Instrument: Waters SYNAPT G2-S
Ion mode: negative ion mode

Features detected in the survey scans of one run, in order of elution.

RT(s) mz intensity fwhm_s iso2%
125 189.161 3.8e2 9 -
125 405.139 3.5e2 8 -
126 387.130 3.4e3 4 -
126 290.070 3.1e3 3 -
126 417.177 2.1e3 13 -
126 216.088 2.0e3 6 -
126 621.111 2.0e3 14 -
126 172.098 1.8e3 3 -
126 609.147 1.4e3 9 -
126 623.125 1.1e3 5 -
126 132.045 9.5e2 4 -
126 375.087 7.1e2 4 -
126 289.057 6.7e2 6 -
127 249.099 3.6e3 5 -
127 258.135 2.6e3 4 -
127 125.024 2.3e3 5 -
127 114.092 1.7e3 4 -
127 411.090 1.7e3 5 -
127 332.081 1.7e3 3 -
127 565.157 1.5e3 5 -
127 256.977 1.3e3 5 -
127 413.146 9.9e2 9 -
127 287.150 9.1e2 14 -
127 288.002 7.3e2 9 -
127 289.166 6.9e2 4 -
127 479.120 6.7e2 9 -
127 285.135 5.8e2 10 -
127 147.030 5.2e2 12 -
127 358.163 4.9e2 8 -
128 178.027 3.6e3 4 -
128 134.037 3.3e3 5 -
128 195.066 1.8e3 5 -
128 229.018 1.7e3 5 -
128 429.140 1.7e3 4 -
128 149.061 1.5e3 5 -
128 177.019 1.3e3 7 -
128 133.029 1.2e3 5 -
128 317.034 8.6e2 12 -
128 389.147 8.5e2 4 -
129 189.113 3.9e3 6 -
129 335.135 3.7e3 5 -
129 214.108 3.6e3 5 -
129 270.992 3.3e3 11 -
129 190.992 2.8e3 13 -
129 348.130 2.4e3 6 -
129 400.963 2.1e3 3 -
129 188.038 1.8e3 4 -
129 484.983 1.8e3 5 -
129 291.018 1.6e3 3 -
129 232.029 1.4e3 5 -
129 435.131 1.4e3 6 -
129 582.089 1.3e3 5 -
129 369.083 1.3e3 5 -
129 187.098 1.2e3 6 -
129 324.074 6.1e2 10 -
129 209.045 6.0e2 8 -
129 331.105 4.9e2 6 -
130 176.017 3.7e3 4 -
130 405.213 2.7e3 3 -
130 100.004 1.3e3 6 -
130 675.170 1.2e3 6 -
130 468.989 1.1e3 4 -
130 351.166 5.9e2 8 -
130 349.097 5.1e2 8 -
130 341.122 3.2e2 6 -
131 135.045 3.1e3 12 -
131 357.121 3.0e3 5 -
131 333.119 1.7e3 7 -
131 299.024 8.5e2 8 -
131 153.092 7.1e2 7 -
131 243.123 5.4e2 10 -
131 173.310 4.3e2 5 -
131 173.288 3.4e2 10 -
132 230.104 3.9e3 5 -
132 290.107 3.5e3 8 -
132 385.114 2.8e3 4 -
132 203.092 2.1e3 5 -
132 334.097 2.1e3 8 -
132 216.124 1.8e3 7 -
132 189.077 1.4e3 6 -
132 379.161 1.4e3 8 -
132 311.072 1.1e3 9 -
132 371.099 9.0e2 5 -
132 191.035 8.6e2 11 -
132 231.033 8.5e2 8 -
132 482.172 8.2e2 8 -
132 257.103 7.3e2 13 -
132 373.152 5.3e2 7 -
134 317.124 3.6e3 5 -
134 188.092 3.1e3 5 -
134 218.997 3.0e3 6 -
134 287.056 1.9e3 6 -
134 116.035 1.9e3 5 -
134 320.118 1.6e3 7 -
134 447.093 1.6e3 12 -
134 278.107 1.5e3 5 -
134 345.119 1.4e3 9 -
134 391.161 1.2e3 8 -
134 123.045 9.5e2 5 -
134 304.086 8.8e2 6 -
